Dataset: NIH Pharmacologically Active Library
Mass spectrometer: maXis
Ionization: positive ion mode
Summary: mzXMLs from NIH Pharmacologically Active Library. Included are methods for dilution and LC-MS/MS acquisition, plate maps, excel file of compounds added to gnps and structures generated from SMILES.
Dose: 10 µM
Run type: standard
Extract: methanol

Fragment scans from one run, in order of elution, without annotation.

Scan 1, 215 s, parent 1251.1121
133.047:95 179.932:95 330.150:999 331.148:222 332.159:89 478.220:125 588.515:100 638.891:95 878.590:110 924.592:95

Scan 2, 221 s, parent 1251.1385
133.049:41 192.118:145 194.124:51 330.150:999 331.153:326

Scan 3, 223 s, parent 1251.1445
192.120:120 193.131:41 209.835:41 236.744:40 330.149:999 331.155:283 332.149:47

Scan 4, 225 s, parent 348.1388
216.030:339 227.056:326 230.047:229 231.052:999 232.057:155 243.050:194 244.059:249 246.073:290 258.079:306 330.137:187

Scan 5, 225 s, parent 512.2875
79.957:165 137.074:161 161.062:161 163.095:266 185.951:165 192.116:212 216.990:165 330.149:999 331.152:673 341.227:178

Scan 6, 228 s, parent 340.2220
105.072:103 131.080:75 143.097:78 153.023:75 176.087:86 176.143:101 188.144:999 189.144:94 244.055:77 287.887:100

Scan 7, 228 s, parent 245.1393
97.989:182 106.042:413 128.990:169 132.046:190 149.048:999 151.042:297 160.035:178 217.043:182 231.052:210 245.138:219

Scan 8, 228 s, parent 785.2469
251.130:176 255.091:192 258.178:221 275.022:201 279.117:176 285.915:168 349.345:250 370.128:999 371.126:418 524.813:197

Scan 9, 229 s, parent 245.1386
84.995:99 106.044:250 108.038:105 122.023:73 148.978:76 149.047:999 151.043:235 160.044:149 231.050:144 232.058:94

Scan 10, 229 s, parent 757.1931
308.967:678 310.983:484 323.984:566 362.004:469 377.036:658 395.047:581 413.058:617 428.076:999 430.079:403 757.199:928

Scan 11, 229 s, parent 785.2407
123.038:166 203.061:163 330.124:143 355.103:169 355.904:149 370.123:999 371.125:262 374.141:139 641.042:146 673.054:226

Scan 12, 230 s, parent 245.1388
101.948:181 104.055:178 106.043:434 132.042:212 149.047:999 151.045:534 189.056:181 216.027:523 231.053:588 245.135:171

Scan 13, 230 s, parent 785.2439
68.016:72 234.252:78 252.028:129 304.909:78 314.174:81 355.113:69 370.129:999 371.135:293 372.134:105 601.562:84

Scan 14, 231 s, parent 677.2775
204.871:136 230.137:122 231.051:139 244.063:151 258.073:246 289.074:127 304.339:127 330.134:291 348.141:999 349.146:141

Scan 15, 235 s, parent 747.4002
383.180:62 384.171:59 384.751:42 385.197:999 386.201:280 387.203:86 403.207:170 404.212:128 511.223:41

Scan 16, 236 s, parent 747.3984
125.018:41 215.971:55 383.183:71 385.197:999 386.200:275 387.200:110 401.188:65 403.212:260 404.201:107 405.200:43

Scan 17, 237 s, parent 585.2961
77.079:313 149.810:319 197.971:281 210.144:275 217.184:275 223.095:999 275.118:265 293.101:330 316.199:275 447.166:308

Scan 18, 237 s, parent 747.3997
383.189:41 385.199:999 386.201:265 403.207:195 404.213:81

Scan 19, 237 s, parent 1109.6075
385.198:999 386.201:217 387.203:61 403.208:204 753.904:46

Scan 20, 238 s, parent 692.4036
135.117:670 151.037:189 192.119:230 295.168:122 312.195:168 313.185:122 330.150:999 330.206:656 331.149:205 331.205:217

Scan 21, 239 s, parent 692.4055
135.117:705 136.119:149 161.061:158 163.093:145 295.167:192 313.176:265 330.148:994 330.205:999 331.154:235 331.212:336

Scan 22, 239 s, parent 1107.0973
363.218:59 385.197:999 386.197:186 403.211:263 573.251:61 743.534:58 744.898:69 747.421:59 753.895:69 754.904:63

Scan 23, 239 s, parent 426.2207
107.086:248 119.085:254 149.031:306 159.084:254 171.118:231 180.076:237 349.765:289 385.197:999 403.197:237 404.231:237

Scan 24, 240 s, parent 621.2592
50.017:219 182.037:240 213.236:211 255.170:202 259.057:999 260.057:670 291.121:240 333.891:198 385.192:207 411.385:232

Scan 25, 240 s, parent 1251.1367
192.121:50 193.122:40 330.149:999 330.208:116 331.152:333

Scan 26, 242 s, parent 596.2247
109.043:74 124.062:72 135.115:62 151.040:86 192.118:429 193.126:178 314.181:68 330.148:999 331.151:109 391.027:67

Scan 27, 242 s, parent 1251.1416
192.117:112 212.896:41 312.187:52 330.148:999 330.200:92 331.153:206 332.153:72 736.803:43

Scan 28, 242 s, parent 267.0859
87.935:398 99.852:390 130.062:520 154.855:503 158.060:796 160.072:455 173.080:723 174.082:406 195.029:398 208.055:999

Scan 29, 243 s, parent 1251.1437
135.116:67 192.119:97 193.120:46 330.150:999 330.204:106 331.153:252 331.213:48 332.156:79

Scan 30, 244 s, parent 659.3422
135.115:662 136.122:131 295.171:179 312.193:218 313.177:331 330.148:999 330.204:563 331.147:286 331.208:236 558.169:137

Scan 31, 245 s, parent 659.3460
135.118:705 136.123:140 161.059:194 192.118:340 256.033:138 330.149:999 330.206:840 331.153:319 331.213:634 332.213:148

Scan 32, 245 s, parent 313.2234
107.002:515 132.080:515 135.116:999 139.009:515 146.906:474 156.888:463 185.115:876 198.125:566 199.138:525 212.143:474

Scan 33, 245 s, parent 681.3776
264.778:139 327.910:142 330.145:222 342.364:182 352.187:999 354.216:186 359.880:193 365.802:208 394.111:175 644.736:153

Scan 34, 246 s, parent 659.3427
135.117:431 136.121:53 192.117:155 295.172:71 313.180:71 330.150:999 330.206:346 331.153:326 331.208:120 332.148:46

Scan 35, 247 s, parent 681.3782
135.117:240 176.902:344 211.977:224 330.154:339 332.167:240 352.189:999 352.234:262 353.190:453 558.726:229 584.193:317

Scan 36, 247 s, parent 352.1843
97.993:838 102.048:999 105.072:749 220.074:874 231.050:643 239.124:643 245.163:874 257.810:767 313.198:732 322.094:696

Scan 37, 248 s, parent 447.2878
109.046:300 117.978:241 135.116:611 220.177:253 315.120:241 325.227:370 330.203:276 331.159:323 371.216:306 447.294:999

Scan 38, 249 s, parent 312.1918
91.056:180 93.074:161 135.119:999 136.120:318 150.061:142 176.066:180 183.059:170 215.112:158 293.718:151 312.193:217

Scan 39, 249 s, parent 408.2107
101.952:54 135.117:999 136.120:190 161.059:70 176.076:87 295.171:72 312.196:63 313.176:103 330.207:276 331.206:61

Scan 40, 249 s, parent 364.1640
88.103:340 105.069:319 124.156:411 135.114:652 143.045:383 162.063:369 265.151:361 285.084:340 310.178:999 311.158:595

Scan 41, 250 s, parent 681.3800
82.896:171 133.990:216 135.117:194 258.232:175 352.188:999 353.196:346 355.206:167 370.178:194 406.187:167 420.772:171

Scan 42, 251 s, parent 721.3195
114.087:439 226.956:523 246.015:355 392.127:821 393.123:999 394.123:430 395.137:448 410.136:878 412.141:654 557.089:355

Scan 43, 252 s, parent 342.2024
93.068:151 106.074:179 107.086:362 135.116:999 174.788:183 184.130:158 235.861:176 261.202:165 277.156:169 339.340:183

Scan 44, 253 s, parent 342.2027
107.085:165 135.008:99 135.117:999 136.121:411 161.063:158 188.069:181 198.963:124 215.069:92 243.869:99 295.168:265

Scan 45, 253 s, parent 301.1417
82.930:333 105.112:371 155.980:394 165.071:477 166.082:961 184.100:348 184.140:386 199.031:340 201.044:999 255.188:386

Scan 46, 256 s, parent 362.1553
119.098:264 140.078:254 213.041:259 216.066:409 231.054:419 232.058:316 242.049:259 243.053:797 258.079:999 339.222:264

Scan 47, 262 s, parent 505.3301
155.063:146 187.112:120 265.170:120 308.956:117 309.913:126 320.980:109 337.677:146 387.085:115 503.342:129 505.334:999

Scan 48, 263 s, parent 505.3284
128.965:57 217.933:72 310.891:71 324.822:58 331.220:62 358.726:64 368.867:63 391.098:61 443.082:66 505.331:999

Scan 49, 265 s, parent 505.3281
155.063:42 169.212:44 231.755:53 236.846:51 252.130:44 309.979:46 422.014:55 476.793:44 480.935:42 505.334:999

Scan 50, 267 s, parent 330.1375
127.105:361 135.115:815 216.028:999 216.071:730 217.073:347 229.032:390 231.050:900 232.055:482 244.058:581 254.081:460

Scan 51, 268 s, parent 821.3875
71.897:441 250.176:432 298.077:459 313.089:576 388.113:459 397.151:999 474.008:468 567.140:441 583.077:459 598.028:468

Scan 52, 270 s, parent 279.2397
97.026:158 149.014:173 149.905:154 174.998:203 183.149:999 183.196:180 184.149:195 184.170:180 234.859:169 279.241:526

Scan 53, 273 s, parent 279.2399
125.069:64 145.088:79 150.977:68 168.972:73 183.149:999 184.152:183 188.034:65 206.072:77 234.896:63 240.156:78

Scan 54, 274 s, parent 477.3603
102.979:99 155.086:89 164.028:100 181.876:85 238.165:97 250.177:999 251.116:144 251.184:114 252.175:83 254.891:122

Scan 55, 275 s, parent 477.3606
102.098:77 212.171:118 241.880:79 250.177:999 250.209:137 250.257:70 251.124:250 251.182:300 347.061:72 457.859:81

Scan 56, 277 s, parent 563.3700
201.040:89 299.935:125 301.015:115 319.186:97 392.079:89 407.451:85 412.092:83 421.519:99 477.750:85 563.377:999

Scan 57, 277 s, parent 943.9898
162.880:608 185.108:510 217.836:586 250.183:999 251.180:532 654.710:467 670.773:619 672.408:532 746.501:467 750.978:445

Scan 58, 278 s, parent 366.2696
114.093:265 184.135:299 199.060:372 227.061:999 231.052:478 243.052:599 246.073:405 246.868:299 258.072:584 259.078:323

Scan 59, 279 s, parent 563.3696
170.821:24 202.145:23 285.044:21 290.894:28 293.053:24 321.819:26 343.282:22 364.281:24 394.352:29 563.375:999

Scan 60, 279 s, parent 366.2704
131.079:999 132.085:254 184.130:242 209.166:421 216.030:232 227.176:408 228.186:264 246.077:292 258.074:327 270.182:311

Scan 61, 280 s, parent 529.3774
123.117:843 140.142:999 206.041:347 296.203:312 342.264:456 375.662:312 385.439:370 418.432:323 482.379:352 483.368:370

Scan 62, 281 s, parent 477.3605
123.909:177 174.932:174 180.938:180 214.103:146 249.995:216 250.177:999 251.181:360 322.662:143 405.745:207 475.290:250

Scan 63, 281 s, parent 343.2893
58.077:161 123.118:195 183.172:176 216.938:202 217.058:213 227.070:180 240.236:999 241.229:273 245.092:210 266.098:183

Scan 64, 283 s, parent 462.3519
157.102:233 169.023:221 214.922:229 219.173:999 220.175:296 249.137:216 266.173:279 267.167:233 362.274:562 462.349:470

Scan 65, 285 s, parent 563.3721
147.009:142 229.090:136 272.007:119 277.162:111 322.348:116 332.834:125 385.134:108 482.512:114 561.359:502 563.370:999

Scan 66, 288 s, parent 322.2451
98.103:104 115.982:104 123.018:110 141.945:122 177.100:108 179.060:104 183.148:999 184.148:241 188.066:128 199.907:126

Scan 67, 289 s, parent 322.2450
131.043:177 147.916:177 167.922:170 183.149:999 184.152:538 188.069:187 202.108:311 251.158:190 262.174:174 267.206:187

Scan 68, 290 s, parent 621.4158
181.910:112 244.114:128 352.103:99 358.789:99 414.933:105 430.734:103 454.801:108 466.966:101 559.166:103 621.418:999

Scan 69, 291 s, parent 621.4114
111.071:97 236.879:70 261.148:83 357.162:94 357.885:70 463.822:84 556.942:79 564.369:83 597.700:105 621.415:999

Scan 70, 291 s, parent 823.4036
87.028:418 109.102:373 119.087:500 133.087:552 151.076:999 159.074:403 163.109:701 179.101:455 191.101:656 263.042:388

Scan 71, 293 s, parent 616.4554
101.109:789 142.082:964 250.194:736 256.884:894 272.099:964 315.099:789 385.149:999 421.789:876 526.802:894 545.345:894

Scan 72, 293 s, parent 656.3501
135.118:999 136.120:166 296.167:53 299.166:69 310.186:48 312.195:81 313.188:53 327.157:214 328.163:114 330.207:143

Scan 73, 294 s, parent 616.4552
157.118:796 163.036:640 202.063:718 251.063:765 304.072:734 309.111:656 331.093:624 333.110:624 355.368:999 614.390:968

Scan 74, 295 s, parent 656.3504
135.116:838 294.883:416 295.177:422 327.158:684 328.166:543 329.180:429 330.204:684 347.069:999 349.071:744 365.064:409

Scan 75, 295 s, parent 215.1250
101.039:337 103.057:582 114.992:349 121.027:999 138.971:374 155.082:858 156.998:466 167.084:558 173.019:821 179.079:484

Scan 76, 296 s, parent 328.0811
131.012:359 135.115:536 156.995:927 192.040:607 237.008:411 243.067:431 251.072:999 259.039:418 303.067:457 321.077:927

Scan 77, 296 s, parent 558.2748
71.070:264 175.138:275 233.026:258 247.024:281 328.076:292 331.093:999 332.091:399 333.117:275 366.092:253 457.020:258

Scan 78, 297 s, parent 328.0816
156.999:486 163.040:642 175.006:631 191.033:380 192.043:388 193.018:311 218.989:384 227.031:372 251.073:999 321.082:441

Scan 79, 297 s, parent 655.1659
135.115:252 285.188:183 312.219:166 330.207:197 331.087:180 347.068:999 348.072:553 353.344:183 365.069:214 538.147:228

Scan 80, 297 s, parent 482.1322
163.038:999 200.980:537 219.000:489 251.068:822 260.040:646 299.063:578 304.076:632 321.080:809 328.083:999 451.046:707

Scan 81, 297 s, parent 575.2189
186.025:140 222.944:115 236.053:137 245.160:120 264.187:152 328.080:147 330.905:140 331.091:999 405.713:125 531.353:130

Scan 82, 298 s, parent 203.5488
105.951:783 121.018:675 122.036:621 131.119:823 136.055:635 166.076:661 169.036:823 173.021:999 177.071:770 178.079:607

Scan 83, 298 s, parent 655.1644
135.117:999 136.120:271 299.162:191 312.196:174 313.174:179 327.160:391 328.161:337 330.204:476 347.067:514 353.071:163

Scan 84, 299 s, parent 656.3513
135.118:903 136.117:397 163.039:223 283.172:232 295.166:289 310.184:256 312.202:367 313.187:235 327.159:999 330.203:361

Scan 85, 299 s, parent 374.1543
100.107:366 199.059:373 216.031:500 216.063:400 227.054:999 231.054:719 232.054:466 244.061:586 246.073:513 258.081:433

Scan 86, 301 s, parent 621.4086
316.681:415 352.096:405 360.394:556 363.890:462 417.850:471 442.002:443 477.103:500 573.133:481 584.414:471 619.414:999

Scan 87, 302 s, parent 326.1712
106.065:279 107.069:42 134.061:351 135.064:56 135.120:81 162.056:999 163.058:119 298.179:55

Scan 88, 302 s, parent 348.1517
134.089:211 163.928:304 165.830:221 184.034:999 185.047:206 205.946:216 212.917:206 218.986:237 229.126:216 331.282:252

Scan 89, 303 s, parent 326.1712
106.066:393 134.060:615 135.116:83 162.055:999 163.057:220 204.934:40

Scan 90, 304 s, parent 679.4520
192.078:119 288.127:104 406.752:142 437.194:107 583.643:149 625.006:107 633.224:112 647.067:132 668.331:132 679.459:999

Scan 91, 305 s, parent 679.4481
79.072:656 133.981:790 271.115:716 292.913:745 437.190:999 459.687:805 471.955:701 546.959:790 581.121:984 603.778:805

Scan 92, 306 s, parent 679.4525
107.970:21 135.895:22 208.071:23 454.741:21 482.240:21 492.469:23 606.681:22 632.572:21 667.725:28 679.457:999

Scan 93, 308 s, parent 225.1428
58.961:325 98.937:441 101.948:403 114.958:310 120.954:294 160.985:302 166.053:380 182.840:310 191.023:387 197.102:999

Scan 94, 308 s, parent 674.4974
240.912:515 290.208:383 382.879:444 409.180:394 437.185:999 437.764:454 440.217:494 454.984:626 498.989:394 672.660:555

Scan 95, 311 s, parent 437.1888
132.023:87 160.996:79 174.827:79 282.987:91 299.049:77 304.128:96 312.240:79 323.227:87 375.257:80 437.192:999

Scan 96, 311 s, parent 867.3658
226.007:61 289.906:60 354.958:51 374.899:54 437.189:52 438.197:50 453.169:999 454.167:371 455.169:251 578.994:54

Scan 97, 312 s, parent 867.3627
361.888:40 437.188:58 440.212:40 453.071:40 453.167:999 454.170:327 455.162:189 456.180:50 491.252:44 830.042:48

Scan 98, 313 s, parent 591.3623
119.083:205 217.019:190 285.952:209 289.056:168 330.203:168 361.161:179 437.192:324 545.350:440 545.356:324 591.367:999

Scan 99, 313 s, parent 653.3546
220.904:83 239.167:96 307.381:81 312.078:103 318.787:81 407.467:81 437.194:999 438.200:130 541.870:83 613.053:87

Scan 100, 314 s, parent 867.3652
132.980:54 323.922:54 426.379:57 453.166:999 454.169:223 455.164:122 456.175:62 456.313:59 628.160:57 654.546:61
